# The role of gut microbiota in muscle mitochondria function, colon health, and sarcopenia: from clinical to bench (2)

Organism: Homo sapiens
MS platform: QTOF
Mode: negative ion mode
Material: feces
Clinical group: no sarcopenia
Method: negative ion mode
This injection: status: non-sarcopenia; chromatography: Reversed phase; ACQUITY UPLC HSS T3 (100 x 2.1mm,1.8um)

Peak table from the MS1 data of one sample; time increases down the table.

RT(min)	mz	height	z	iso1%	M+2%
3.25	370.148	5.6e2	-	-	-
3.25	428.076	4.7e2	-	-	-
3.25	396.129	3.7e2	-	-	-
3.25	201.025	2.9e2	-	-	-
3.26	199.762	2.6e2	-	-	-
3.27	143.071	1.3e3	-	-	-
3.27	327.051	1.2e3	-	-	-
3.27	225.113	6.6e2	-	-	-
3.27	357.213	5.0e2	-	-	-
3.27	129.056	3.1e2	-	-	-
3.28	203.092	9.7e2	-	-	-
3.28	330.203	5.0e2	-	-	-
3.28	225.079	3.5e2	-	-	-
3.28	181.839	3.1e2	-	-	-
3.29	243.897	5.4e2	-	-	-
3.29	351.993	5.3e2	-	-	-
3.29	119.037	3.1e2	-	-	-
3.29	381.192	8.3e2	-	-	-
3.29	215.092	4.5e2	-	-	-
3.29	169.086	4.1e2	-	-	-
3.29	97.961	3.3e2	-	-	-
3.30	225.928	9.8e2	-	-	-
3.31	213.076	5.8e2	-	-	-
3.31	217.108	4.6e2	-	-	-
3.31	291.988	3.4e2	-	-	-
3.33	981.016	3.8e2	-	-	-
3.34	347.113	8.9e2	-	-	-
3.34	436.219	2.7e2	-	-	-
3.34	159.066	8.3e2	-	-	-
3.34	307.085	7.5e2	-	-	-
3.35	108.046	4.3e2	-	-	-
3.37	345.106	1.0e3	-	-	-
3.37	257.129	7.4e2	-	-	-
3.37	277.129	6.3e2	-	-	-
3.38	357.214	5.5e2	-	-	-
3.39	330.203	3.8e2	-	-	-
3.39	362.144	4.3e2	-	-	-
3.39	172.098	3.9e2	-	-	-
3.39	194.956	3.7e2	-	-	-
3.39	185.083	2.9e2	-	-	-
